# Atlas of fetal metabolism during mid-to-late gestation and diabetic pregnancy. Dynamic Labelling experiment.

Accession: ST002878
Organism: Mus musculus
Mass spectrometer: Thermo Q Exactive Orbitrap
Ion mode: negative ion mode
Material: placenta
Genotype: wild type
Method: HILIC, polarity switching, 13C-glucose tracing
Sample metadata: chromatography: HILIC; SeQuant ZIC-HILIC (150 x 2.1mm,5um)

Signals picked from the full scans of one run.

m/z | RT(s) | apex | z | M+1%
105.935 | 1394 | 3.1e4 | - | -
588.851 | 1394 | 2.4e4 | 1 | 37
474.841 | 1394 | 1.9e4 | - | -
183.080 | 1394 | 1.8e4 | - | -
562.854 | 1394 | 1.8e4 | - | -
414.874 | 1394 | 1.3e4 | - | -
191.118 | 1394 | 1.1e4 | - | -
96.976 | 1398 | 9.8e4 | - | -
432.897 | 1398 | 2.4e4 | - | -
141.001 | 1398 | 1.7e4 | - | -
354.920 | 1398 | 1.5e4 | - | -
107.933 | 1398 | 1.4e4 | - | -
492.864 | 1398 | 1.2e4 | - | -
174.946 | 1398 | 1.2e4 | - | -
155.000 | 1398 | 1.2e4 | - | -
78.958 | 1398 | 1.1e4 | - | -
234.913 | 1398 | 1.1e4 | - | -
414.887 | 1398 | 9.6e3 | - | -
120.044 | 1398 | 8.8e3 | - | -
336.897 | 1401 | 1.6e5 | 1 | 24
114.935 | 1401 | 1.5e5 | - | -
335.901 | 1401 | 4.2e4 | - | -
109.941 | 1401 | 3.0e4 | - | -
96.959 | 1401 | 2.4e4 | - | -
398.020 | 1401 | 2.2e4 | - | -
139.937 | 1401 | 2.1e4 | - | -
186.932 | 1401 | 1.6e4 | - | -
540.829 | 1401 | 1.2e4 | - | -
292.061 | 1401 | 1.1e4 | - | -
116.933 | 1404 | 6.6e4 | - | -
396.024 | 1404 | 4.8e4 | - | -
77.968 | 1404 | 2.8e4 | - | -
111.936 | 1404 | 1.2e4 | - | -
518.847 | 1404 | 1.1e4 | - | -
240.870 | 1404 | 9.5e3 | - | -
544.844 | 1404 | 8.9e3 | - | -
137.939 | 1408 | 1.6e5 | - | -
124.006 | 1408 | 4.3e4 | - | -
184.937 | 1408 | 3.7e4 | - | -
187.515 | 1408 | 1.7e4 | - | -
94.976 | 1408 | 1.7e4 | - | -
166.046 | 1408 | 1.5e4 | - | -
132.029 | 1411 | 1.1e4 | - | -
440.871 | 1414 | 4.5e4 | - | -
180.032 | 1427 | 5.6e4 | - | -
385.018 | 1427 | 1.1e4 | - | -
306.972 | 1431 | 3.7e4 | - | -
308.972 | 1431 | 3.3e4 | - | -
152.037 | 1431 | 2.0e4 | - | -
462.995 | 1431 | 9.5e3 | - | -
403.029 | 1434 | 4.4e4 | 1 | 21
439.874 | 1437 | 2.2e4 | - | -
424.911 | 1437 | 9.0e3 | - | -
464.995 | 1437 | 8.6e3 | - | -
193.049 | 1441 | 8.6e3 | - | -
173.117 | 1444 | 9.0e3 | - | -
441.870 | 1448 | 1.3e4 | - | -
379.908 | 1454 | 2.7e4 | - | -
145.050 | 1464 | 2.2e4 | - | -
303.927 | 1464 | 9.4e3 | - | -
131.034 | 1468 | 1.3e4 | - | -
166.044 | 1471 | 1.4e4 | - | -
108.020 | 1471 | 1.4e4 | - | -
381.904 | 1471 | 1.3e4 | - | -
94.982 | 1478 | 1.2e4 | - | -
483.881 | 1494 | 1.3e4 | - | -
247.137 | 1494 | 8.9e3 | - | -
108.020 | 1498 | 1.6e4 | - | -
166.046 | 1498 | 1.6e4 | - | -
345.938 | 1505 | 9.0e3 | - | -
506.859 | 1531 | 9.8e3 | - | -
145.050 | 1538 | 1.7e4 | - | -
484.834 | 1542 | 9.1e3 | - | -
166.045 | 1545 | 1.8e4 | - | -
166.045 | 1562 | 1.7e4 | - | -
